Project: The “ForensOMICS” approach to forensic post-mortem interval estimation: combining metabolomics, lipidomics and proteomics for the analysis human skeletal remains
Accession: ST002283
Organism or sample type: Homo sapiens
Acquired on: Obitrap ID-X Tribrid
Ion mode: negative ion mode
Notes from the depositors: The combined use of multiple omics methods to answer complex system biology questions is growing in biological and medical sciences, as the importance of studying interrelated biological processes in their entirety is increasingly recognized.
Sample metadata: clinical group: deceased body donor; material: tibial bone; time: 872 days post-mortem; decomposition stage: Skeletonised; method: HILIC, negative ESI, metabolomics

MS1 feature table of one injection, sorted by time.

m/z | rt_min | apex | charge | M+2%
633.431 | 3.40 | 5.2e4 | - | -
541.445 | 3.41 | 1.5e5 | - | -
431.362 | 3.41 | 1.5e5 | - | -
449.361 | 3.41 | 1.0e5 | - | -
1141.917 | 3.41 | 7.7e4 | - | -
1145.946 | 3.41 | 7.5e4 | 1 | -
405.302 | 3.42 | 1.6e5 | - | -
384.933 | 3.42 | 1.5e5 | - | -
605.476 | 3.42 | 1.2e5 | - | -
509.430 | 3.42 | 1.1e5 | - | -
597.508 | 3.42 | 9.9e4 | - | -
706.560 | 3.42 | 6.5e4 | - | -
890.713 | 3.42 | 6.2e4 | - | -
789.660 | 3.42 | 6.1e4 | - | -
689.495 | 3.42 | 5.5e4 | - | -
600.373 | 3.42 | 5.0e4 | - | -
877.674 | 3.43 | 2.9e5 | - | -
659.400 | 3.43 | 2.6e5 | 1 | -
691.534 | 3.43 | 2.1e5 | - | -
661.500 | 3.43 | 1.9e5 | 1 | -
627.518 | 3.43 | 1.8e5 | 1 | -
452.921 | 3.43 | 1.4e5 | - | -
494.329 | 3.43 | 1.2e5 | - | -
601.480 | 3.43 | 1.1e5 | 1 | -
570.337 | 3.43 | 1.0e5 | - | -
422.111 | 3.43 | 9.9e4 | - | -
498.378 | 3.43 | 9.4e4 | - | -
577.445 | 3.43 | 8.9e4 | - | -
623.465 | 3.43 | 8.8e4 | - | -
879.686 | 3.43 | 8.6e4 | - | -
517.388 | 3.43 | 8.5e4 | - | -
669.548 | 3.43 | 7.5e4 | - | -
688.549 | 3.43 | 7.1e4 | - | -
1118.922 | 3.43 | 6.7e4 | - | -
558.486 | 3.43 | 6.7e4 | - | -
654.494 | 3.43 | 5.9e4 | - | -
764.574 | 3.43 | 5.8e4 | - | -
456.251 | 3.43 | 5.3e4 | - | -
861.679 | 3.43 | 5.2e4 | - | -
494.150 | 3.43 | 5.2e4 | - | -
690.496 | 3.43 | 5.1e4 | - | -
635.448 | 3.43 | 2.5e5 | - | -
755.638 | 3.43 | 1.1e5 | 1 | -
686.428 | 3.43 | 6.1e4 | - | -
757.598 | 3.43 | 5.2e4 | - | -
368.294 | 3.43 | 4.8e4 | - | -
666.529 | 3.43 | 4.7e4 | - | -
581.476 | 3.44 | 3.4e5 | 1 | -
803.395 | 3.44 | 9.6e4 | - | -
535.435 | 3.44 | 7.2e4 | - | -
654.540 | 3.44 | 6.9e4 | - | -
575.211 | 3.44 | 5.0e4 | - | -
621.472 | 3.44 | 5.0e4 | - | -
463.377 | 3.45 | 1.7e5 | - | -
515.349 | 3.45 | 1.5e5 | 1 | -
542.368 | 3.45 | 9.3e4 | - | -
618.310 | 3.45 | 8.1e4 | - | -
426.357 | 3.45 | 7.4e4 | - | -
881.723 | 3.45 | 6.5e4 | - | -
439.236 | 3.45 | 5.5e4 | - | -
441.279 | 3.45 | 4.9e4 | - | -
389.301 | 3.45 | 4.9e4 | - | -
718.358 | 3.45 | 4.8e4 | - | -
669.508 | 3.45 | 4.6e4 | - | -
643.197 | 3.45 | 4.6e4 | - | -
362.282 | 3.46 | 2.2e5 | - | -
576.497 | 3.46 | 2.0e5 | - | -
627.437 | 3.46 | 1.2e5 | 1 | -
609.426 | 3.46 | 1.2e5 | 1 | -
654.457 | 3.46 | 1.1e5 | - | -
559.412 | 3.46 | 1.0e5 | - | -
439.282 | 3.46 | 8.4e4 | - | -
411.268 | 3.46 | 7.3e4 | - | -
559.305 | 3.46 | 4.4e4 | - | -
686.509 | 3.47 | 2.7e5 | 1 | 41
481.329 | 3.47 | 2.5e5 | 1 | -
499.354 | 3.47 | 2.4e5 | 1 | 40
586.431 | 3.47 | 2.3e5 | 1 | -
636.449 | 3.47 | 1.7e5 | 1 | -
617.438 | 3.47 | 1.7e5 | 1 | -
655.463 | 3.47 | 1.2e5 | - | -
1117.919 | 3.47 | 1.0e5 | - | -
626.453 | 3.47 | 1.0e5 | - | -
536.197 | 3.47 | 7.0e4 | - | -
438.287 | 3.47 | 6.2e4 | - | -
606.438 | 3.47 | 5.7e4 | - | -
601.422 | 3.47 | 5.7e4 | - | -
752.509 | 3.47 | 5.6e4 | - | -
685.424 | 3.47 | 5.4e4 | - | -
670.450 | 3.47 | 5.2e4 | - | -
591.421 | 3.47 | 5.1e4 | - | -
390.890 | 3.47 | 4.9e4 | - | -
612.446 | 3.48 | 2.5e5 | - | -
713.529 | 3.48 | 2.3e5 | 1 | -
593.657 | 3.48 | 1.4e5 | 1 | -
907.713 | 3.48 | 1.4e5 | - | -
1144.938 | 3.48 | 1.1e5 | - | -
593.308 | 3.48 | 1.1e5 | - | -
805.620 | 3.48 | 6.6e4 | - | -
682.487 | 3.48 | 6.0e4 | - | -
734.496 | 3.49 | 8.6e4 | - | -
684.502 | 3.49 | 6.3e4 | - | -
403.263 | 3.49 | 6.2e4 | - | -
719.147 | 3.49 | 5.2e4 | - | -
435.285 | 3.50 | 1.1e5 | - | -
683.419 | 3.50 | 8.0e4 | - | -
602.454 | 3.50 | 6.9e4 | 1 | -
649.371 | 3.50 | 5.4e4 | - | -
804.399 | 3.50 | 5.0e4 | - | -
387.095 | 3.50 | 4.9e4 | - | -
418.294 | 3.51 | 2.5e5 | 1 | -
652.438 | 3.51 | 1.8e5 | - | -
653.473 | 3.51 | 1.1e5 | - | -
527.369 | 3.51 | 1.1e5 | - | -
735.407 | 3.51 | 1.0e5 | - | -
772.484 | 3.51 | 7.8e4 | - | -
871.383 | 3.51 | 6.1e4 | - | -
409.269 | 3.51 | 6.1e4 | - | -
747.506 | 3.51 | 5.1e4 | - | -
408.265 | 3.52 | 1.3e5 | - | -
593.373 | 3.52 | 7.0e4 | - | -
624.355 | 3.52 | 5.8e4 | - | -
746.441 | 3.52 | 5.7e4 | - | -
453.368 | 3.53 | 3.3e5 | 1 | -
594.551 | 3.53 | 6.4e4 | - | -
966.772 | 3.53 | 5.4e4 | - | -
410.263 | 3.53 | 4.5e4 | - | -
680.469 | 3.54 | 7.9e4 | - | -
653.434 | 3.54 | 7.7e4 | - | -
467.384 | 3.55 | 1.0e5 | - | -
546.422 | 3.55 | 6.4e4 | - | -
623.511 | 3.56 | 1.4e5 | - | -
892.613 | 3.56 | 9.3e4 | - | -
593.291 | 3.56 | 8.9e4 | - | -
594.407 | 3.56 | 7.1e4 | - | -
700.475 | 3.56 | 6.2e4 | - | -
443.339 | 3.56 | 6.0e4 | - | -
466.243 | 3.56 | 4.7e4 | - | -
444.222 | 3.56 | 4.6e4 | - | -
613.455 | 3.57 | 1.5e5 | 1 | -
975.709 | 3.57 | 9.1e4 | 1 | -
593.564 | 3.57 | 8.7e4 | - | -
751.464 | 3.57 | 8.5e4 | - | -
470.359 | 3.57 | 8.4e4 | - | -
805.547 | 3.57 | 8.4e4 | - | -
451.377 | 3.57 | 7.3e4 | - | -
673.402 | 3.57 | 6.3e4 | - | -
495.403 | 3.57 | 6.0e4 | - | -
650.366 | 3.57 | 5.8e4 | - | -
933.737 | 3.57 | 5.2e4 | - | -
589.410 | 3.58 | 2.9e5 | - | -
1190.970 | 3.58 | 2.8e5 | 1 | -
597.585 | 3.58 | 2.7e5 | - | -
381.227 | 3.58 | 2.3e5 | 1 | -
545.419 | 3.58 | 1.8e5 | - | -
1170.952 | 3.58 | 1.8e5 | - | -
594.525 | 3.58 | 1.3e5 | - | -
733.490 | 3.58 | 1.3e5 | - | -
690.566 | 3.58 | 7.9e4 | - | -
523.362 | 3.58 | 7.2e4 | - | -
909.754 | 3.58 | 6.9e4 | - | -
727.442 | 3.58 | 6.5e4 | - | -
561.302 | 3.58 | 5.9e4 | - | -
615.425 | 3.58 | 4.7e4 | - | -
599.465 | 3.59 | 3.0e5 | 1 | -
651.435 | 3.59 | 2.4e5 | - | -
713.427 | 3.59 | 2.4e5 | 1 | -
640.476 | 3.59 | 2.1e5 | - | -
705.459 | 3.59 | 1.3e5 | 1 | -
598.599 | 3.59 | 1.0e5 | - | -
481.370 | 3.59 | 6.3e4 | - | -
677.436 | 3.59 | 5.8e4 | - | -
792.424 | 3.59 | 5.3e4 | - | -
637.502 | 3.59 | 5.1e4 | - | -
421.297 | 3.59 | 4.8e4 | - | -
369.157 | 3.60 | 1.4e5 | - | -
633.340 | 3.60 | 6.6e4 | - | -
411.268 | 3.60 | 5.2e4 | - | -
806.551 | 3.60 | 5.1e4 | - | -
597.490 | 3.60 | 1.9e5 | - | -
586.459 | 3.60 | 1.9e5 | 1 | 40
1173.971 | 3.60 | 1.1e5 | - | -
719.422 | 3.60 | 9.6e4 | - | -
859.408 | 3.60 | 8.7e4 | 1 | -
430.232 | 3.60 | 4.6e4 | - | -
570.339 | 3.60 | 4.5e4 | - | -
508.472 | 3.61 | 1.6e5 | - | -
608.494 | 3.61 | 1.2e5 | - | -
890.713 | 3.61 | 5.1e4 | - | -
653.533 | 3.61 | 5.0e4 | - | -
625.421 | 3.61 | 4.5e4 | - | -
611.442 | 3.62 | 2.0e5 | - | -
493.399 | 3.62 | 1.4e5 | 1 | -
613.479 | 3.62 | 1.2e5 | 1 | -
675.389 | 3.62 | 1.2e5 | - | -
648.368 | 3.62 | 1.1e5 | - | -
713.457 | 3.62 | 1.0e5 | - | -
1193.946 | 3.62 | 8.0e4 | 1 | -
710.464 | 3.62 | 7.1e4 | - | -
913.580 | 3.62 | 7.0e4 | 1 | -
642.375 | 3.62 | 4.7e4 | - | -
645.469 | 3.63 | 3.1e5 | 1 | -
638.461 | 3.63 | 2.2e5 | 1 | -
762.531 | 3.63 | 6.3e4 | - | -
691.533 | 3.63 | 4.9e4 | - | -
509.430 | 3.64 | 5.6e4 | - | -
686.428 | 3.64 | 5.1e4 | - | -
509.475 | 3.64 | 4.8e4 | - | -
572.439 | 3.65 | 1.5e5 | - | -
978.591 | 3.65 | 1.3e5 | 1 | -
621.471 | 3.65 | 8.1e4 | 1 | -
649.440 | 3.65 | 5.4e4 | - | -
749.589 | 3.65 | 5.0e4 | - | -
1169.949 | 3.66 | 2.4e5 | - | -
951.572 | 3.66 | 1.9e5 | 1 | 60
1143.934 | 3.66 | 1.8e5 | - | -
576.495 | 3.66 | 1.4e5 | - | -
425.362 | 3.66 | 1.1e5 | - | -
594.525 | 3.66 | 1.0e5 | - | -
1040.838 | 3.66 | 8.9e4 | 1 | -
618.442 | 3.66 | 5.3e4 | - | -
1180.930 | 3.66 | 5.0e4 | 1 | -
961.601 | 3.67 | 3.1e5 | 1 | -
622.422 | 3.67 | 6.5e4 | - | -
483.368 | 3.67 | 5.7e4 | - | -
791.420 | 3.68 | 1.2e5 | - | -
915.593 | 3.68 | 8.5e4 | 1 | -
638.498 | 3.69 | 3.3e5 | - | -
1195.950 | 3.69 | 6.9e4 | - | -
1031.845 | 3.69 | 5.5e4 | - | -
955.188 | 3.69 | 4.5e4 | - | -
571.435 | 3.70 | 3.3e5 | - | -
648.519 | 3.70 | 2.1e5 | 1 | -
565.482 | 3.70 | 9.6e4 | 1 | -
893.616 | 3.70 | 7.2e4 | - | -
963.607 | 3.70 | 6.9e4 | - | -
709.476 | 3.70 | 6.2e4 | - | -
586.324 | 3.70 | 6.0e4 | - | -
746.440 | 3.70 | 5.6e4 | - | -
594.407 | 3.70 | 5.2e4 | - | -
426.365 | 3.70 | 5.0e4 | - | -
688.390 | 3.70 | 4.7e4 | - | -
742.605 | 3.71 | 4.8e4 | - | -
481.399 | 3.71 | 4.7e4 | - | -
480.368 | 3.72 | 1.8e5 | - | -
593.642 | 3.72 | 6.3e4 | - | -
356.305 | 3.72 | 6.2e4 | - | -
475.377 | 3.73 | 8.4e4 | - | -
553.481 | 3.74 | 2.7e5 | 1 | -
741.601 | 3.74 | 1.1e5 | - | -
624.518 | 3.74 | 9.3e4 | - | -
1128.969 | 3.74 | 6.4e4 | - | -
570.465 | 3.74 | 6.0e4 | - | -
606.321 | 3.74 | 5.8e4 | - | -
685.424 | 3.74 | 5.5e4 | - | -
470.340 | 3.74 | 4.7e4 | - | -
559.471 | 3.76 | 1.9e5 | 1 | -
497.358 | 3.76 | 6.7e4 | - | -
933.412 | 3.76 | 6.5e4 | 1 | -
594.345 | 3.76 | 4.4e4 | - | -
397.203 | 3.77 | 7.9e4 | - | -
608.458 | 3.78 | 5.6e4 | - | -
643.453 | 3.82 | 3.0e5 | 1 | -
380.294 | 3.82 | 1.9e5 | 1 | -
711.441 | 3.82 | 1.2e5 | - | -
613.478 | 3.82 | 1.2e5 | - | -
760.516 | 3.82 | 6.7e4 | - | -
487.318 | 3.82 | 4.9e4 | - | -
563.466 | 3.82 | 1.5e5 | 1 | -
735.448 | 3.82 | 6.9e4 | - | -
467.384 | 3.82 | 6.2e4 | - | -
613.443 | 3.82 | 5.7e4 | 1 | -
451.341 | 3.83 | 1.7e5 | 1 | -
689.459 | 3.83 | 5.2e4 | - | -
686.510 | 3.84 | 1.3e5 | 1 | 28
537.450 | 3.84 | 1.1e5 | 1 | -
810.517 | 3.84 | 7.7e4 | - | -
369.084 | 3.84 | 5.5e4 | - | -
614.478 | 3.84 | 5.3e4 | - | -
908.741 | 3.84 | 4.7e4 | - | -
906.709 | 3.85 | 3.3e5 | - | -
625.481 | 3.86 | 1.3e5 | - | -
713.529 | 3.86 | 8.0e4 | 1 | -
454.388 | 3.86 | 4.8e4 | - | -
660.399 | 3.86 | 4.7e4 | - | -
718.521 | 3.87 | 5.7e4 | - | -
678.565 | 3.87 | 4.9e4 | - | -
731.438 | 3.87 | 4.7e4 | - | -
368.081 | 3.89 | 2.7e5 | - | -
398.305 | 3.89 | 9.3e4 | 1 | -
469.259 | 3.90 | 1.9e5 | 1 | -
507.415 | 3.90 | 1.0e5 | 1 | -
635.486 | 3.90 | 9.2e4 | - | -
444.237 | 3.90 | 8.5e4 | - | -
626.484 | 3.90 | 5.0e4 | - | -
452.268 | 3.91 | 1.1e5 | - | -
463.377 | 3.91 | 7.7e4 | - | -
454.266 | 3.91 | 7.7e4 | 1 | -
471.256 | 3.93 | 1.4e5 | 1 | 12
566.246 | 3.93 | 1.1e5 | 1 | 58
442.240 | 3.93 | 9.4e4 | 1 | -
597.450 | 3.93 | 8.1e4 | 1 | -
484.378 | 3.93 | 7.8e4 | 1 | -
712.444 | 3.93 | 5.2e4 | - | -
655.488 | 3.95 | 3.0e5 | 1 | -
902.705 | 3.95 | 4.9e4 | - | -
639.498 | 3.96 | 2.0e5 | 1 | -
645.507 | 3.96 | 1.8e5 | 1 | -
521.419 | 3.96 | 1.6e5 | - | -
628.469 | 3.96 | 1.6e5 | 1 | -
612.474 | 3.96 | 1.1e5 | - | -
451.377 | 3.96 | 1.1e5 | 1 | -
927.765 | 3.96 | 7.6e4 | 1 | -
736.480 | 3.96 | 6.2e4 | 1 | -
773.376 | 3.96 | 5.3e4 | - | -
607.492 | 3.97 | 2.1e5 | - | -
752.474 | 3.97 | 1.1e5 | 1 | -
779.427 | 3.97 | 5.1e4 | - | -
663.479 | 3.98 | 2.9e5 | 1 | 14
731.467 | 3.98 | 1.0e5 | 1 | -
799.453 | 3.98 | 6.4e4 | - | -
631.468 | 3.99 | 1.2e5 | 1 | -
689.495 | 3.99 | 8.8e4 | - | -
522.422 | 3.99 | 6.9e4 | - | -
680.470 | 3.99 | 5.5e4 | - | -
412.121 | 3.99 | 5.1e4 | - | -
726.384 | 3.99 | 4.4e4 | 1 | -
641.438 | 4.00 | 7.0e4 | 1 | -
569.476 | 4.00 | 5.4e4 | - | -
423.310 | 4.03 | 8.2e4 | 1 | 69
603.388 | 4.03 | 4.6e4 | 1 | -
523.362 | 4.06 | 1.0e5 | 1 | -
459.325 | 4.07 | 6.4e4 | 1 | -
513.333 | 4.07 | 4.6e4 | - | -
439.377 | 4.10 | 8.8e4 | 1 | -
382.310 | 4.10 | 7.8e4 | 1 | -
447.346 | 4.10 | 7.0e4 | 1 | -
535.362 | 4.10 | 4.6e4 | 1 | -
593.440 | 4.11 | 9.6e4 | 1 | -
612.474 | 4.11 | 8.8e4 | - | -
481.399 | 4.11 | 5.9e4 | 1 | -
647.484 | 4.12 | 2.3e5 | 1 | 11
615.472 | 4.12 | 8.4e4 | 1 | -
715.472 | 4.13 | 1.1e5 | 1 | -
559.345 | 4.13 | 1.1e5 | - | -
911.768 | 4.13 | 6.3e4 | 1 | -
783.458 | 4.13 | 6.2e4 | 1 | -
633.507 | 4.13 | 5.2e4 | - | -
736.480 | 4.13 | 5.5e4 | - | -
678.565 | 4.14 | 5.0e4 | - | -
477.357 | 4.15 | 6.2e4 | 1 | -
656.492 | 4.17 | 9.6e4 | - | -
752.474 | 4.17 | 8.9e4 | 1 | 29
589.444 | 4.17 | 8.2e4 | 1 | -
703.422 | 4.17 | 4.8e4 | - | -
601.481 | 4.18 | 3.0e5 | - | -
548.503 | 4.18 | 9.7e4 | 1 | -
505.331 | 4.18 | 6.0e4 | 1 | -
861.678 | 4.18 | 5.2e4 | 1 | -
561.506 | 4.18 | 5.1e4 | - | -
647.520 | 4.18 | 4.6e4 | - | -
663.517 | 4.18 | 4.5e4 | - | -
411.219 | 4.20 | 3.4e5 | 1 | -
548.394 | 4.20 | 1.2e5 | 1 | -
643.568 | 4.20 | 1.0e5 | 1 | -
636.445 | 4.20 | 9.7e4 | - | -
655.549 | 4.20 | 7.1e4 | - | -
609.426 | 4.20 | 5.6e4 | - | -
610.430 | 4.20 | 4.7e4 | - | -
807.192 | 4.21 | 1.4e5 | 1 | -
658.488 | 4.21 | 7.1e4 | - | -
820.184 | 4.22 | 8.5e4 | 1 | 48
662.499 | 4.22 | 5.4e4 | - | -
691.501 | 4.22 | 5.2e4 | - | -
439.352 | 4.22 | 5.1e4 | - | -
613.458 | 4.23 | 2.9e5 | - | -
614.461 | 4.23 | 2.3e5 | 1 | 22
641.438 | 4.23 | 7.5e4 | - | -
662.460 | 4.23 | 7.3e4 | - | -
495.367 | 4.23 | 6.1e4 | - | -
437.235 | 4.24 | 9.7e4 | 1 | -
793.165 | 4.24 | 6.9e4 | 1 | 105
669.584 | 4.24 | 6.1e4 | 1 | -
692.546 | 4.24 | 5.4e4 | - | -
697.535 | 4.24 | 5.0e4 | - | -
569.476 | 4.25 | 5.5e4 | 1 | -
619.454 | 4.26 | 3.3e5 | - | -
737.464 | 4.28 | 1.2e5 | 1 | -
564.342 | 4.29 | 1.5e5 | 1 | -
620.457 | 4.30 | 1.4e5 | 1 | -
687.440 | 4.30 | 8.1e4 | 1 | -
465.393 | 4.30 | 7.3e4 | 1 | -
605.512 | 4.30 | 5.9e4 | - | -
718.521 | 4.30 | 5.1e4 | - | -
561.450 | 4.30 | 5.1e4 | 1 | -
1156.973 | 4.31 | 5.2e4 | - | -
677.407 | 4.31 | 4.9e4 | - | -
480.346 | 4.32 | 6.3e4 | 1 | -
755.427 | 4.32 | 4.9e4 | - | -
637.476 | 4.37 | 5.2e4 | - | -
